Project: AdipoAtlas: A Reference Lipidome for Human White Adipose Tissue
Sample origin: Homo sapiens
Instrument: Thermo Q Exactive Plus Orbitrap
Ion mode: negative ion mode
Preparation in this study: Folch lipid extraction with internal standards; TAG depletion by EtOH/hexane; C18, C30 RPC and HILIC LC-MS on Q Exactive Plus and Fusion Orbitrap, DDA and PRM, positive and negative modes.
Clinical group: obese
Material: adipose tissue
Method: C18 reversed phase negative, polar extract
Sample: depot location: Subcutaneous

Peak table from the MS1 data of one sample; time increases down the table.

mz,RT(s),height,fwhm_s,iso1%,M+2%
536.884,1187,5.8e4,28,-,-
572.851,1187,4.5e4,22,-,-
604.871,1187,4.1e4,24,-,-
296.890,1187,3.7e4,25,-,-
318.952,1187,3.5e4,35,-,-
1263.830,1187,3.1e4,8,85,-
352.912,1189,4.1e4,26,-,-
578.869,1189,6.2e4,24,-,-
248.900,1189,3.4e4,43,-,-
742.539,1190,4.5e4,10,55,-
953.618,1190,3.6e4,11,65,-
817.644,1192,2.8e5,17,50,-
664.589,1192,2.7e5,10,46,11
1016.725,1192,1.1e5,9,60,17
885.631,1192,6.3e4,17,55,-
932.522,1192,5.4e4,10,-,-
444.891,1192,4.5e4,24,-,-
911.647,1193,1.1e5,16,-,-
778.576,1193,8.8e4,9,49,-
1153.765,1193,7.6e4,9,38,-
654.560,1193,7.3e4,9,-,-
1084.712,1193,4.7e4,8,49,-
1220.749,1193,3.1e4,9,72,-
728.560,1194,7.1e5,11,44,11
843.659,1194,4.6e5,16,54,15
796.547,1194,1.3e5,11,59,15
816.612,1194,1.3e5,16,-,-
864.535,1194,6.7e4,9,50,-
819.650,1194,4.1e4,11,-,-
702.544,1194,3.8e4,9,-,-
239.060,1194,3.2e4,10,-,-
1047.622,1194,3.2e4,11,70,-
979.634,1194,5.0e4,17,58,-
1152.762,1195,1.0e5,8,-,-
644.596,1195,3.3e4,14,45,-
680.575,1196,5.2e5,10,45,29
707.594,1196,1.9e5,10,48,-
758.591,1196,6.7e4,11,50,-
716.600,1196,5.1e4,12,-,-
646.856,1196,3.9e4,21,-,-
134.865,1197,1.1e6,6,-,-
216.937,1197,4.0e4,40,-,-
693.614,1198,4.4e4,11,-,-
912.650,1199,5.8e4,16,-,-
817.616,1199,5.7e4,19,-,-
717.604,1199,3.2e4,9,-,-
127.040,1199,3.2e4,24,-,-
134.865,1200,9.8e5,4,-,-
134.865,1203,9.0e5,6,-,-
628.544,1203,7.5e4,11,42,-
638.573,1206,5.9e5,10,40,10
990.709,1206,5.4e4,10,56,24
848.649,1209,4.8e4,29,58,31
1055.620,1209,4.2e4,15,-,-
657.560,1209,3.1e4,11,-,-
1197.611,1209,3.0e4,19,-,-
927.669,1210,1.1e5,18,-,-
1062.640,1210,7.1e4,17,-,-
792.612,1210,4.3e4,18,-,-
732.576,1210,4.0e4,11,70,-
700.528,1211,8.5e4,9,-,-
750.544,1212,2.0e5,8,50,-
654.560,1212,1.9e5,11,55,32
968.711,1212,1.4e5,8,69,20
818.628,1212,6.1e4,28,60,-
915.634,1212,4.9e4,17,74,-
987.633,1212,4.8e4,17,-,-
1036.698,1212,4.0e4,8,80,30
983.621,1212,3.5e4,15,-,-
648.593,1212,3.3e4,9,-,-
102.854,1212,3.1e4,12,-,-
690.585,1212,3.1e4,7,52,-
134.865,1212,8.9e5,10,-,-
925.662,1212,7.0e5,18,51,-
993.650,1212,2.9e5,19,56,18
854.672,1212,2.2e5,9,46,18
1061.637,1212,1.5e5,17,-,-
847.646,1212,7.8e4,13,-,-
1129.624,1212,6.9e4,20,62,-
797.650,1212,6.3e4,16,60,-
701.532,1212,5.1e4,7,-,-
922.660,1212,4.0e4,9,-,-
918.695,1212,3.5e4,10,-,-
1198.615,1212,3.2e4,6,-,-
127.040,1212,3.1e4,9,-,-
226.966,1215,3.7e5,8,-,-
637.598,1216,3.4e4,7,-,-
636.593,1219,7.9e4,8,-,-
889.618,1219,4.0e4,19,-,-
710.630,1219,3.6e4,10,53,-
134.865,1220,8.8e5,7,-,-
961.617,1220,3.7e4,14,-,-
1029.605,1221,3.1e4,19,-,-
679.607,1222,6.6e4,12,-,-
899.647,1222,5.3e5,20,52,-
726.544,1222,3.8e4,12,51,-
822.634,1222,3.2e4,14,-,-
772.638,1222,3.1e4,17,-,-
134.865,1224,8.4e5,4,-,-
829.660,1224,1.5e5,11,29,-
828.657,1226,3.2e5,11,-,-
967.634,1226,2.3e5,19,-,-
678.604,1226,1.4e5,12,-,-
901.653,1226,8.3e4,17,-,-
115.021,1226,7.8e4,48,-,-
135.010,1226,6.6e4,238,-,-
821.631,1226,6.2e4,20,-,-
896.644,1227,5.4e4,11,53,-
134.865,1228,9.2e5,5,-,-
704.619,1228,9.1e4,9,45,14
239.060,1228,4.8e4,9,-,-
640.588,1228,3.5e4,7,55,-
226.966,1229,3.9e5,7,-,-
968.637,1229,1.2e5,20,38,-
1035.621,1229,1.1e5,20,55,19
871.691,1229,6.8e4,32,-,-
1103.609,1229,6.0e4,20,-,-
771.635,1229,5.8e4,19,-,-
1171.596,1229,3.1e4,22,62,-
1104.612,1231,3.2e4,20,-,-
160.976,1232,1.5e5,47,-,-
1092.769,1234,5.0e4,18,69,37
134.865,1235,1.0e6,7,-,-
653.592,1235,6.9e4,10,25,-
860.694,1235,4.8e4,15,-,-
668.593,1237,5.9e4,11,48,-
666.596,1237,2.0e5,11,-,-
652.589,1237,1.7e5,11,-,-
693.614,1238,7.8e4,9,53,-
744.555,1238,5.8e4,12,47,-
642.559,1238,4.0e4,8,39,-
146.961,1240,2.1e5,101,-,-
134.865,1241,1.1e6,8,-,-
668.575,1242,1.4e5,11,50,-
695.594,1242,5.1e4,10,51,-
678.604,1243,6.6e5,10,44,10
160.976,1243,1.7e5,14,-,-
711.558,1243,4.0e4,9,46,-
872.694,1243,4.0e4,11,-,-
670.571,1243,4.5e4,10,-,-
624.593,1243,4.1e4,10,-,-
134.866,1244,4.0e5,6,-,-
174.952,1244,3.2e4,15,-,-
136.862,1247,2.2e5,257,-,-
667.599,1248,1.1e5,20,39,-
859.688,1248,3.1e4,13,-,-
640.580,1249,2.6e5,9,48,28
643.580,1251,3.5e4,10,-,-
833.675,1253,6.9e4,13,51,-
756.591,1253,4.6e4,12,-,-
1181.796,1253,4.2e4,10,38,-
842.672,1253,9.1e4,12,61,-
174.952,1253,3.2e4,23,-,-
682.591,1255,4.4e5,11,-,-
709.610,1255,1.7e5,10,46,13
684.586,1255,1.3e5,10,52,-
1180.793,1255,6.4e4,11,-,-
142.896,1255,5.6e4,252,-,-
718.616,1255,5.3e4,10,37,-
760.607,1255,4.7e4,10,54,-
134.865,1258,1.1e6,3,-,-
1117.624,1259,4.2e4,16,63,-
845.675,1259,8.8e5,17,53,14
913.663,1259,2.1e5,18,56,19
981.650,1259,1.1e5,15,57,23
1106.784,1259,9.8e4,12,63,31
1049.637,1259,6.5e4,16,51,25
288.936,1259,6.4e4,133,-,-
1047.759,1260,3.5e4,14,-,-
718.635,1260,3.5e4,6,57,-
174.952,1261,3.4e4,21,-,-
160.976,1263,1.8e5,15,-,-
1019.744,1263,3.1e4,11,-,-
134.865,1263,1.1e6,3,-,-
157.872,1265,3.6e4,216,-,-
1048.762,1265,3.2e4,12,-,-
1018.741,1266,6.2e4,9,-,-
690.640,1266,3.9e4,8,-,-
138.860,1267,1.4e5,229,-,-
656.575,1268,3.2e5,10,49,28
508.876,1268,8.5e4,127,-,-
734.592,1268,3.3e4,6,-,-
682.591,1269,5.5e5,11,58,23
706.635,1269,6.6e4,9,-,-
728.560,1269,5.9e4,8,41,-
452.862,1269,3.5e4,31,-,-
712.838,1269,4.0e4,20,-,-
946.726,1269,3.1e4,8,-,-
160.976,1271,1.6e5,7,-,-
685.590,1271,6.7e4,11,-,-
854.830,1271,3.6e4,20,-,-
709.610,1272,2.0e5,11,54,12
760.607,1272,5.0e4,11,56,-
583.884,1272,3.9e4,17,-,-
395.908,1272,3.8e4,13,-,-
740.846,1272,3.6e4,19,-,-
806.597,1272,3.3e4,12,-,-
718.616,1272,4.5e4,10,74,-
440.889,1274,8.3e4,128,-,-
316.887,1274,3.5e4,71,-,-
462.880,1275,3.7e4,50,-,-
782.831,1275,3.6e4,4,-,-
230.766,1275,3.3e4,19,-,-
576.864,1276,8.4e4,125,-,-
492.899,1276,4.2e4,53,-,-
644.851,1276,5.0e4,29,-,-
310.931,1277,6.1e5,328,-,-
160.976,1277,1.7e5,6,-,-
232.914,1277,8.4e4,57,-,-
598.854,1277,4.5e4,22,-,-
384.875,1277,4.5e4,122,-,-
356.924,1277,3.6e4,54,-,-
232.764,1277,3.1e4,18,-,-
664.625,1278,3.6e5,10,-,-
654.596,1278,8.1e4,8,48,-
694.636,1278,4.1e4,8,57,-
520.849,1278,3.4e4,24,-,-
856.688,1280,2.1e5,10,-,-
665.628,1280,1.5e5,11,28,-
924.675,1280,5.7e4,9,58,-
885.706,1280,4.7e4,15,-,-
847.662,1280,3.2e4,7,38,-
160.976,1283,1.8e5,19,-,-
846.659,1283,5.7e4,10,-,-
857.692,1284,1.3e5,10,25,-
174.952,1284,3.3e4,18,-,-
668.620,1286,4.4e4,9,-,-
927.678,1286,3.8e5,17,52,16
861.697,1286,2.3e5,17,-,-
1063.653,1286,1.1e5,18,53,-
1131.640,1286,5.9e4,18,65,-
1199.627,1286,4.3e4,17,-,-
995.665,1287,1.9e5,19,54,-
1120.800,1287,3.6e4,13,-,-
860.694,1288,8.1e5,16,-,-
862.700,1288,4.7e4,15,-,-
849.662,1288,4.2e4,16,60,-
917.649,1289,3.2e4,16,-,-
1061.775,1290,4.7e4,8,-,-
712.646,1290,3.6e4,11,-,-
256.955,1291,6.7e4,327,-,-
997.672,1293,3.1e4,16,-,-
970.756,1295,9.8e4,13,69,-
672.587,1295,3.7e4,12,-,-
1267.614,1295,3.2e4,18,-,-
1062.778,1295,3.2e4,11,-,-
697.610,1295,6.5e4,10,40,-
134.865,1296,1.1e6,5,-,-
680.620,1296,5.6e5,8,45,12
671.594,1296,7.3e4,10,-,-
799.667,1296,4.2e4,5,-,-
112.987,1297,7.2e4,12,-,-
670.591,1297,1.5e5,9,-,-
707.639,1297,3.8e4,8,-,-
160.976,1298,1.6e5,2,-,-
134.865,1299,1.1e6,4,-,-
263.877,1299,1.1e5,181,-,-
174.952,1300,3.1e4,7,-,-
160.976,1301,1.7e5,3,-,-
370.886,1301,5.4e4,106,-,-
160.976,1303,1.5e5,2,-,-
160.976,1305,1.7e5,4,-,-
695.630,1306,7.2e4,7,53,-
678.640,1307,7.0e5,8,49,11
668.612,1307,1.5e5,7,57,29
652.625,1307,5.2e4,6,37,-
1134.816,1307,3.6e4,10,72,-
394.892,1310,3.6e4,68,-,-
228.963,1311,9.1e4,206,-,-
265.875,1311,6.0e4,139,-,-
160.976,1311,1.5e5,3,-,-
160.976,1315,1.5e5,4,-,-
1075.790,1316,8.3e4,12,71,-
136.863,1317,7.1e5,256,-,-
560.886,1318,4.6e4,82,-,-
873.706,1319,5.4e4,20,50,-
530.867,1319,5.3e4,86,-,-
974.743,1319,3.1e4,12,-,-
160.976,1319,1.7e5,6,-,-
311.934,1319,4.2e4,46,34,-
694.635,1320,9.2e5,10,48,12
684.606,1320,2.9e5,10,44,32
984.771,1320,1.2e5,18,63,21
531.883,1320,3.1e4,48,-,-
711.625,1321,1.3e5,10,51,-
424.911,1327,4.5e4,129,-,-
300.902,1328,1.0e5,182,-,-
160.976,1329,1.7e5,7,-,-
628.873,1329,3.1e4,88,-,-
504.864,1330,1.2e5,117,-,-
368.889,1331,1.5e5,179,-,-
436.877,1333,1.1e5,110,-,-
379.922,1333,5.8e4,172,-,-
166.924,1333,5.2e4,167,-,-
230.900,1334,4.8e4,110,-,-
160.976,1336,1.8e5,6,-,-
312.875,1337,4.2e4,106,-,-
526.866,1338,7.5e4,119,-,-
515.896,1341,5.4e4,116,-,-
447.909,1341,5.0e4,172,-,-
1000.794,1341,4.4e4,10,-,-
922.817,1341,3.1e4,56,-,-
988.757,1341,3.5e4,10,77,-
998.787,1342,1.6e5,12,73,-
709.654,1343,9.1e5,9,27,-
786.843,1343,7.5e4,106,-,-
734.647,1343,4.7e4,10,-,-
574.848,1343,4.5e4,45,-,-
727.648,1343,3.9e4,9,-,-
642.836,1345,3.1e4,58,-,-
698.622,1346,5.7e5,10,46,27
725.641,1346,2.6e5,10,48,-
776.638,1346,6.3e4,9,-,-
711.661,1346,5.0e4,10,-,-
822.628,1346,4.5e4,9,-,-
438.874,1346,4.5e4,98,-,-
181.976,1346,4.0e4,65,-,-
823.631,1346,3.9e4,8,-,-
651.871,1346,3.2e4,92,-,-
556.874,1347,3.9e4,77,-,-
650.868,1348,2.2e5,119,-,-
854.830,1348,5.0e4,87,-,-
662.842,1348,4.7e4,75,48,-
446.906,1348,5.1e5,186,-,-
514.893,1348,4.9e5,125,-,-
390.892,1348,1.0e5,183,-,-
119.947,1348,8.4e4,148,-,-
640.839,1348,8.4e4,90,-,-
657.888,1348,5.6e4,82,-,-
666.842,1348,5.1e4,16,-,-
354.909,1348,4.1e4,98,-,-
302.899,1348,4.1e4,50,-,-
776.813,1348,4.0e4,31,-,-
102.957,1349,5.8e5,409,-,-
216.937,1349,6.0e4,100,-,-
725.875,1349,3.3e4,25,-,-
160.976,1349,2.0e5,13,-,-
458.879,1349,8.3e4,129,-,-
191.946,1349,5.4e4,162,-,-
127.040,1349,3.2e4,6,-,-
134.865,1350,1.1e6,3,-,-
226.963,1350,3.5e4,37,-,-
100.933,1351,2.4e5,123,-,-
594.854,1351,5.5e4,116,-,-
566.903,1353,1.1e5,120,-,-
708.826,1353,5.0e4,101,-,-
390.881,1353,3.4e4,91,-,-
228.903,1355,7.3e4,122,-,-
134.865,1355,1.0e6,3,-,-
307.922,1357,4.0e4,48,-,-
160.976,1357,1.5e5,8,-,-
572.851,1357,1.0e5,112,-,-
181.976,1357,4.1e4,25,-,-
396.891,1358,3.7e4,87,-,-
391.896,1358,3.4e4,102,-,-
134.865,1358,1.1e6,6,-,-
136.872,1359,3.5e4,39,-,-
522.914,1359,4.9e4,90,-,-
160.976,1360,1.6e5,2,-,-
1013.806,1361,6.0e4,9,47,-
605.888,1361,5.6e4,100,-,-
265.950,1362,8.1e4,116,-,-
918.805,1362,3.4e4,23,-,-
162.893,1362,3.2e4,46,-,-
160.935,1362,3.7e4,88,-,-
1012.803,1363,8.9e4,13,-,-
244.888,1363,3.9e4,96,-,-
1002.775,1363,3.4e4,3,-,-
536.884,1363,1.4e5,115,-,-
375.910,1363,3.1e4,51,-,-
583.884,1364,4.3e4,68,-,-
158.978,1365,1.1e6,25,-,-
160.976,1366,1.7e5,11,-,-
234.912,1366,3.3e4,86,-,-
401.925,1367,9.8e4,114,-,-
376.903,1367,1.4e5,145,-,-
594.842,1367,5.6e4,71,-,-
323.909,1367,4.4e4,98,-,-
512.878,1368,1.2e5,107,-,-
420.899,1368,4.8e4,85,-,-
443.897,1369,3.4e4,89,-,-
159.975,1371,6.3e4,114,-,-
134.865,1371,1.0e6,3,-,-
115.921,1371,3.3e5,125,-,-
502.849,1371,5.9e4,92,-,-
146.966,1372,1.0e5,54,-,-
469.913,1373,8.8e4,115,-,-
137.035,1373,7.3e4,470,-,-
160.976,1373,1.6e5,8,-,-
366.874,1374,4.9e4,114,-,-
296.890,1374,1.1e5,147,-,-
428.961,1374,4.1e4,80,-,-
116.921,1375,4.5e4,89,-,-
442.894,1376,4.2e5,147,-,-
333.938,1376,1.5e5,117,-,-
604.871,1376,1.2e5,104,10,-
352.912,1376,9.2e4,127,-,-
364.877,1376,7.5e4,101,-,-
298.887,1376,7.3e4,119,-,-
636.827,1376,5.4e4,70,-,-
